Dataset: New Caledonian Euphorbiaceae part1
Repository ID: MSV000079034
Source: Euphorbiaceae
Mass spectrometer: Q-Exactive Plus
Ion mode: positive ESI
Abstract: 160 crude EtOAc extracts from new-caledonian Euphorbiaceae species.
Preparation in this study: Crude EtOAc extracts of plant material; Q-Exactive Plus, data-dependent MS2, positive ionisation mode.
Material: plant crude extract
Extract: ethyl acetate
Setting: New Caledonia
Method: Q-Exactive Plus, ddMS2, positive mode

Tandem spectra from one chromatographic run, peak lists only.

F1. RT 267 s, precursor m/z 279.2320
strong (>30%): 67.055 81.070 93.070 95.086 107.086 109.101 119.086 121.101 135.117 149.023 175.148
medium (5-30%): 69.070 71.050 133.101

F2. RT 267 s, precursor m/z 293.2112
strong (>30%): 69.070 81.070 93.070 95.049 95.086 105.070 107.086 109.101 119.086 121.101 133.101 147.117 151.112 293.210

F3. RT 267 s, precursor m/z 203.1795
strong (>30%): 95.086 105.070 109.101 119.086 133.101 147.117 161.132 203.179
medium (5-30%): 69.071 81.070 84.960 107.086 121.101 145.101

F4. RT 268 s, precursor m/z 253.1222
strong (>30%): 171.080 225.127 253.122
medium (5-30%): 81.070 93.070 95.086 98.985 109.101 133.101 197.133 207.117 210.104 226.131 238.099

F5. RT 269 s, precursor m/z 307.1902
strong (>30%): 57.034 63.981 63.984 81.070 83.050 93.070 95.086 107.086 111.044 119.086 133.101 289.178
medium (5-30%): 55.055 67.055

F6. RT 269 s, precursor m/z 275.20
strong (>30%): 81.070 91.055 93.070 95.086 105.070 107.086 119.086 131.085 133.101 135.080 145.101 147.117 159.117 275.200

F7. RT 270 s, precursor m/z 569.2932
strong (>30%): 185.042 443.189 483.220
medium (5-30%): 99.044 157.047 201.036 275.073 331.100 431.187 444.194 484.223 523.249
weak (<5%): 321.167 345.115

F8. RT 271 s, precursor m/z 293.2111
strong (>30%): 71.086 81.070 93.070 95.050 95.086 151.112 163.112 177.127
medium (5-30%): 55.055 67.055 99.081 107.086 119.086 133.101

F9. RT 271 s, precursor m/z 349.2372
strong (>30%): 67.055 81.070 93.070 95.086 97.065 105.070 107.086 109.065 119.086 131.086 133.102 145.101 147.117 159.117

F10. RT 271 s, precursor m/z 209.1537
strong (>30%): 85.065 107.086 109.065 109.101 133.101 149.132 151.112 173.132 209.153
medium (5-30%): 93.070 95.086 121.101 131.086 191.143

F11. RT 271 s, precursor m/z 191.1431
strong (>30%): 133.101 149.132
medium (5-30%): 69.070 93.070 105.070 107.086 121.101 131.086 135.080 145.101 147.117 149.096 173.132 191.143

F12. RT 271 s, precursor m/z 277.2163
strong (>30%): 67.055 69.070 81.070 93.070 95.086 107.086 109.101 119.086 121.101 123.080 125.096 133.101 135.117 149.132

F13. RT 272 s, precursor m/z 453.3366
strong (>30%): 81.070 93.070 95.086 107.086 109.101 119.086 121.101 133.101 145.101 159.117 187.148 189.164 201.164 215.179

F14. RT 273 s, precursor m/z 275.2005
strong (>30%): 81.070 91.055 93.070 95.086 105.070 107.086 119.086 131.085 133.101 145.101 147.117 149.096 159.117 275.200

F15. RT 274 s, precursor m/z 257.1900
strong (>30%): 121.101 131.086 145.101 157.101 159.117 171.117 173.132 197.133 199.148 257.190
medium (5-30%): 119.086 143.085 183.117 239.179

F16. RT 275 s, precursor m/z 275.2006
strong (>30%): 69.070 79.055 81.070 91.055 93.070 95.086 105.070 107.086 119.086 121.101 133.101 145.101 147.117 275.200

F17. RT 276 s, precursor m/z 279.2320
strong (>30%): 69.070 81.070 93.070 95.086 107.086 111.117 121.101 149.023
medium (5-30%): 67.055 105.070 109.101 119.085 123.117 135.117

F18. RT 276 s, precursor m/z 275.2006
strong (>30%): 81.070 91.055 95.086 105.070 107.086 119.086 133.101 145.101 147.117 159.117 201.091 275.200
medium (5-30%): 69.070 93.070

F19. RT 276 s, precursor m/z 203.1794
strong (>30%): 81.070 95.086 105.070 109.101 119.086 133.101 147.117 161.132 203.179
medium (5-30%): 69.070 84.960 107.086 121.101 145.101

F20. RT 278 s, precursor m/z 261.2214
strong (>30%): 67.055 79.055 81.070 93.070 95.086 107.086 121.101 135.117 149.132 243.211 261.221
medium (5-30%): 105.070 109.101 145.101

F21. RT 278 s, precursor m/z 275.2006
strong (>30%): 67.055 69.070 79.055 81.070 91.055 93.070 95.086 105.070 107.086 119.086 121.101 133.101 147.117 275.200

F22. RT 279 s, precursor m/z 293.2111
strong (>30%): 67.055 69.070 79.055 81.070 93.070 95.049 95.086 105.070 107.086 109.065 109.101 119.086 121.101 133.101

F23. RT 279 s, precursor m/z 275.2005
strong (>30%): 81.070 91.055 93.070 95.086 105.070 107.086 119.086 133.101 147.117 159.117 275.200
medium (5-30%): 69.070 121.101 145.101

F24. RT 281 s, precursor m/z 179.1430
strong (>30%): 67.055 79.055 81.070 83.050 91.055 93.070 95.086 97.065 105.070 119.086 133.101 155.974 161.132 179.143

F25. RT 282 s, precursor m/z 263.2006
strong (>30%): 81.070 93.070 95.086 107.086 121.101 135.117 149.132
medium (5-30%): 79.055 109.101 119.086 123.044 133.101 147.117 166.050

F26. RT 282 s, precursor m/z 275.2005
strong (>30%): 67.055 79.055 81.070 91.055 93.070 95.086 105.070 107.086 119.086 121.101 131.086 133.101 147.117 275.200

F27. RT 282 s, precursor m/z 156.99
strong (>30%): 74.938 106.992 115.964 125.003
medium (5-30%): 78.998 92.948 97.008 133.975 142.078
weak (<5%): 72.938 102.092 110.072 113.964 116.961

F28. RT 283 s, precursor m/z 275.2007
strong (>30%): 81.070 91.055 93.070 95.086 105.070 107.086 119.086 133.101 147.117 275.200
medium (5-30%): 67.055 69.070 145.101 159.117

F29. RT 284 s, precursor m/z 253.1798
strong (>30%): 81.070 93.070 95.086 107.086 109.065
medium (5-30%): 55.055 67.055 69.034 69.070 79.055 109.101 119.086 121.101 133.101

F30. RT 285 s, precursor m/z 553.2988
strong (>30%): 553.298
medium (5-30%): 391.245
weak (<5%): 67.055 81.070 93.070 95.086 99.044 109.102 119.086 133.101 184.074 259.079 335.208 392.248

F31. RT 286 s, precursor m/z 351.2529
strong (>30%): 67.055 71.086 79.055 81.070 93.070 95.086 99.081 107.086 121.101 135.117 151.112 179.143
medium (5-30%): 105.070 133.101

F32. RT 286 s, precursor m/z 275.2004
strong (>30%): 81.070 91.055 93.070 95.086 105.070 107.086 119.086 133.101 145.101 147.117 275.200
medium (5-30%): 67.055 131.086 159.117

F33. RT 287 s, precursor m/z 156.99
strong (>30%): 74.938 106.992 115.964 125.003
medium (5-30%): 78.998 92.948 97.008 133.975 142.078
weak (<5%): 72.938 110.071 113.964 116.972 126.955

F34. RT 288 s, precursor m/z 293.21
strong (>30%): 69.070 81.070 93.070 95.050 95.086 107.086 109.101 119.086 121.101 147.117 149.096 151.112 275.201 293.209

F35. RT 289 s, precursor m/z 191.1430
strong (>30%): 93.070 95.086 105.070 107.086 109.101 121.101 131.086 133.101 135.080 135.117 145.101 149.133 173.132 191.143

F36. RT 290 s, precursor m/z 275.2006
strong (>30%): 81.070 91.055 93.070 95.086 105.070 107.086 119.086 133.101 147.117 159.117 275.200
medium (5-30%): 67.055 109.101 145.101

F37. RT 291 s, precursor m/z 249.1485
strong (>30%): 179.070 231.138
medium (5-30%): 69.070 81.070 95.086 113.023 121.101 137.132 175.075 189.127 193.086 213.127 232.141 249.148

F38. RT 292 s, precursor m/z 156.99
strong (>30%): 106.992 115.964 125.003
medium (5-30%): 74.938 92.948 97.008 133.975
weak (<5%): 72.938 78.998 102.092 110.072 113.964 116.961 142.078

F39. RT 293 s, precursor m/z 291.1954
strong (>30%): 81.070 291.195
medium (5-30%): 57.071 67.055 79.055 93.070 95.086 107.086 119.086 131.086 135.080 147.080 149.096 273.185

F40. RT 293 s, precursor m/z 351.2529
strong (>30%): 67.055 79.055 81.070 93.070 95.086 105.070 107.086 119.086 121.101 133.101 135.117 147.117 161.132 259.206

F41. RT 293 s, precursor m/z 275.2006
strong (>30%): 69.071 81.070 91.055 93.070 95.086 105.070 107.086 119.086 121.101 133.101 145.101 147.117 159.117 275.200

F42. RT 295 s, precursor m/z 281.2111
strong (>30%): 67.055 71.086 81.070 93.070 95.050 95.086 99.081 107.086 109.101 137.096 151.112 263.201 281.211
medium (5-30%): 83.086

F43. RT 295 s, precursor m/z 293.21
strong (>30%): 55.055 67.055 69.070 81.070 93.070 95.049 95.086 107.086 109.101 137.096 151.112 293.209
medium (5-30%): 105.070 133.101

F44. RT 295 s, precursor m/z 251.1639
strong (>30%): 69.034 69.070 81.070 87.044 91.058 93.070 95.049 95.086 107.086 109.065 109.101 121.101 123.117 165.127

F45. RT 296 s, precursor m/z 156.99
strong (>30%): 74.938 106.992 115.964 125.003
medium (5-30%): 78.997 92.948 97.008 133.975 142.078
weak (<5%): 72.938 110.071 113.964 126.956 129.070

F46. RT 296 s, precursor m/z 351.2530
strong (>30%): 67.055 79.055 81.070 93.070 95.086 105.070 107.086 119.086 121.101 133.101 135.117 147.117 161.132 259.206

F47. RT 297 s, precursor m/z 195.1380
strong (>30%): 67.055 79.055 81.034 81.070 93.070 95.086 107.086 135.117 159.117 195.138
medium (5-30%): 83.050 117.070 133.101 177.127

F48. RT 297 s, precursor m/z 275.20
strong (>30%): 81.070 91.055 93.070 95.086 99.044 105.070 107.086 109.102 119.086 121.101 133.101 145.101 147.117 275.200

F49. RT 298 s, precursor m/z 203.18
strong (>30%): 81.070 95.086 107.086 109.101 133.101 147.117 203.179
medium (5-30%): 84.960 93.070 105.070 119.086 121.101 123.117 161.133

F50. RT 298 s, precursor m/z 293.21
strong (>30%): 151.112 293.210
medium (5-30%): 67.055 69.070 71.086 81.070 93.070 95.049 95.086 105.070 107.086 109.101 119.085 149.096

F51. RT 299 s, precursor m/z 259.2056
strong (>30%): 81.070 93.070 95.086 105.070 119.085 133.101 145.101 147.117 159.117 161.132 173.132 201.164 241.195 259.205

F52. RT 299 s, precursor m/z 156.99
strong (>30%): 115.964 125.003
medium (5-30%): 74.938 92.948 97.008 106.992 133.975
weak (<5%): 72.938 78.997 102.092 110.071 113.964 114.967 142.078

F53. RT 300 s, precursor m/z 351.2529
strong (>30%): 79.055 81.070 93.070 95.086 105.070 107.086 119.086 121.101 133.101 135.117 147.117 149.132 161.132 259.205

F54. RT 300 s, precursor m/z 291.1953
strong (>30%): 67.055 79.055 81.070 93.070 95.086 107.086 109.065 119.086 133.101 135.080 145.101 149.096 273.184 291.195

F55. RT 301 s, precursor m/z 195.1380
strong (>30%): 67.055 81.034 81.070 93.070 95.086 107.086 133.101 135.117
medium (5-30%): 79.055 83.050 91.055 149.132 159.117 195.138

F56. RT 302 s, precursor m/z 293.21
strong (>30%): 95.050 151.112 293.210
medium (5-30%): 55.055 67.055 69.070 81.070 93.070 95.086 107.086 119.086 133.101 149.096 163.112

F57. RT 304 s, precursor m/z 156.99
strong (>30%): 74.938 115.964 125.003
medium (5-30%): 92.948 97.008 106.992 133.975
weak (<5%): 72.938 78.998 102.091 110.072 116.961 126.955 142.078

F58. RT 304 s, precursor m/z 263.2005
strong (>30%): 67.055 69.070 79.055 81.070 85.065 93.070 95.086 105.070 107.086 109.101 119.086 121.101 135.117 263.201

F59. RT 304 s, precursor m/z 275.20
strong (>30%): 69.070 81.070 93.070 95.086 105.070 107.086 109.102 119.086 131.085 133.101 135.117 147.117 159.116 275.200

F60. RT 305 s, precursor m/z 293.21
strong (>30%): 67.055 69.070 81.070 93.070 95.050 95.086 107.086 109.102 119.086 133.101 147.117 151.112 275.201 293.210

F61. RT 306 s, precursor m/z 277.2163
strong (>30%): 67.055 69.070 79.055 81.070 93.070 95.086 107.086 109.101 119.086 121.101 133.101 135.117 149.133 277.215

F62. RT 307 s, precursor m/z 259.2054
strong (>30%): 95.086 107.086 109.101 119.086 121.101 131.085 133.101 145.101 159.117 173.132 185.133 201.164 241.195 259.205

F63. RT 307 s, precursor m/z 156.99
strong (>30%): 115.964 125.003
medium (5-30%): 74.938 92.948 97.008 106.992 133.975
weak (<5%): 72.938 78.998 110.072 113.964 116.961 142.078 156.990

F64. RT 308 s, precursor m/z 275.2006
strong (>30%): 81.070 91.055 93.070 95.086 105.070 107.086 119.086 133.101 145.101 147.117 275.200
medium (5-30%): 69.070 131.085 159.117

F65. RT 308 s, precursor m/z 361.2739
strong (>30%): 69.071 81.070 93.070 95.086 107.086 109.101 119.086 121.101 123.081 125.096 133.101 147.117 149.133 159.117

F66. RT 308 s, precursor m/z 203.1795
strong (>30%): 81.070 95.086 105.070 109.101 119.086 133.101 147.117 161.132 203.179
medium (5-30%): 69.070 84.960 107.086 121.101 145.101

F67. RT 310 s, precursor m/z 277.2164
strong (>30%): 67.055 69.070 79.055 81.070 93.070 95.086 107.086 109.101 121.101 135.117 149.132
medium (5-30%): 99.044 119.086 133.101

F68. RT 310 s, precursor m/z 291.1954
strong (>30%): 81.070 93.070 109.065 135.080 291.195
medium (5-30%): 64.027 67.055 79.055 95.086 105.070 107.086 119.086 131.086 145.101

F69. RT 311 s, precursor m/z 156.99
strong (>30%): 74.938 115.964 125.003
medium (5-30%): 92.949 97.008 106.992 133.975
weak (<5%): 72.938 78.998 110.072 113.964 116.961 116.972 142.078

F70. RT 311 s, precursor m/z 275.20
strong (>30%): 81.070 91.055 93.070 95.086 105.070 107.086 119.086 131.085 133.101 147.117 159.116 275.200
medium (5-30%): 69.070 145.101

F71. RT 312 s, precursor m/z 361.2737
strong (>30%): 69.071 81.070 93.070 95.086 99.044 105.071 107.086 109.101 119.086 121.101 125.096 133.101 135.117 147.117

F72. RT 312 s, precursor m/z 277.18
strong (>30%): 137.060
medium (5-30%): 67.055 69.070 79.055 81.070 93.070 95.086 105.070 107.086 111.044 121.101 133.101 135.117 149.132

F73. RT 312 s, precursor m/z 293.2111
strong (>30%): 293.211
medium (5-30%): 67.055 71.086 81.070 93.070 95.050 95.086 107.086 133.101 151.112
weak (<5%): 109.101 121.102 145.101 163.112

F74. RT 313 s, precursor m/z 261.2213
strong (>30%): 67.055 79.055 81.070 93.070 95.086 107.086 109.101 121.101 135.117 145.101 149.132 163.148 243.211 261.221

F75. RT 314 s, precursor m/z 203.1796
strong (>30%): 133.101 147.117 203.180
medium (5-30%): 69.070 81.070 84.960 95.086 105.070 107.086 109.101 119.086 121.101 145.101 161.132

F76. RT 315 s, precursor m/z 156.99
strong (>30%): 115.964 125.003
medium (5-30%): 74.938 92.948 97.008 106.992 133.975
weak (<5%): 72.938 78.998 102.092 110.071 116.961 116.972 142.078

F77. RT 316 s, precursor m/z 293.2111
strong (>30%): 69.070 81.070 93.070 95.049 95.086 107.086 109.101 151.112 275.162 293.211
medium (5-30%): 121.101 125.096 133.101 137.096

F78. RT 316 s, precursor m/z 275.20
strong (>30%): 69.070 81.070 91.055 93.070 95.086 105.070 107.086 119.086 121.101 133.101 145.101 147.117 159.117 275.200

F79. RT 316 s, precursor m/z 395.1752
strong (>30%): 98.097 311.117
medium (5-30%): 182.154 312.120
weak (<5%): 57.070 81.070 85.065 93.070 95.086 99.100 105.070 107.086 133.101 159.116

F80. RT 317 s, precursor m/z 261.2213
strong (>30%): 81.070 93.070 95.086 107.086 109.101 119.086 121.101 133.101 135.117 147.117 161.132 187.148 203.179 243.211

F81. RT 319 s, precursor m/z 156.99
strong (>30%): 115.964 125.003
medium (5-30%): 74.938 92.948 97.008 106.992 133.975 142.078
weak (<5%): 72.938 78.998 102.092 110.071 116.972 156.991

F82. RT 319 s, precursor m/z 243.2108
strong (>30%): 159.117 173.132 187.148 201.164 243.211
medium (5-30%): 81.070 95.086 107.086 119.086 121.101 133.101 145.101 147.117 161.132

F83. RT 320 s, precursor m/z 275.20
strong (>30%): 93.070 95.086 105.070 107.086 119.086 133.101 147.117 275.201
medium (5-30%): 64.077 81.070 91.055 109.102 145.101 159.117

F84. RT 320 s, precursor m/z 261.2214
strong (>30%): 81.070 93.070 95.086 105.070 107.086 109.101 119.086 121.101 133.101 135.117 147.117 159.117 203.179 243.211

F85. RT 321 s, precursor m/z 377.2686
strong (>30%): 67.055 81.070 83.050 93.070 95.086 99.044 105.070 107.086 109.101 119.086 121.101 125.096 131.085 145.101

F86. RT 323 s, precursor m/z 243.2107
strong (>30%): 173.133 187.148 243.211
medium (5-30%): 95.086 109.101 119.086 131.085 133.101 135.117 145.101 147.117 159.117 161.132 201.164

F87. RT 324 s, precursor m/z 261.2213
strong (>30%): 81.070 93.070 95.086 105.070 107.086 109.101 119.086 121.101 133.101 135.117 147.117 161.132 203.179 243.210

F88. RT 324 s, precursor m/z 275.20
strong (>30%): 81.070 91.055 95.086 105.070 107.086 119.086 133.101 147.117 275.200
medium (5-30%): 93.070 109.101 131.085 145.101 159.117

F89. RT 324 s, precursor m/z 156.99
strong (>30%): 74.938 115.964
medium (5-30%): 92.948 97.008 106.992 125.003 133.975
weak (<5%): 78.998 102.092 110.072 116.961 116.972 142.078 156.990

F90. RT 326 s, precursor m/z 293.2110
strong (>30%): 293.211
medium (5-30%): 55.055 67.055 69.071 81.070 93.070 95.050 95.086 105.070 107.086 119.086 121.101 133.101 275.201

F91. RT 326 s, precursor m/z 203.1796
strong (>30%): 81.070 95.086 105.070 107.086 109.101 119.086 133.101 147.117 203.179
medium (5-30%): 84.960 121.101 143.086 145.101 161.133
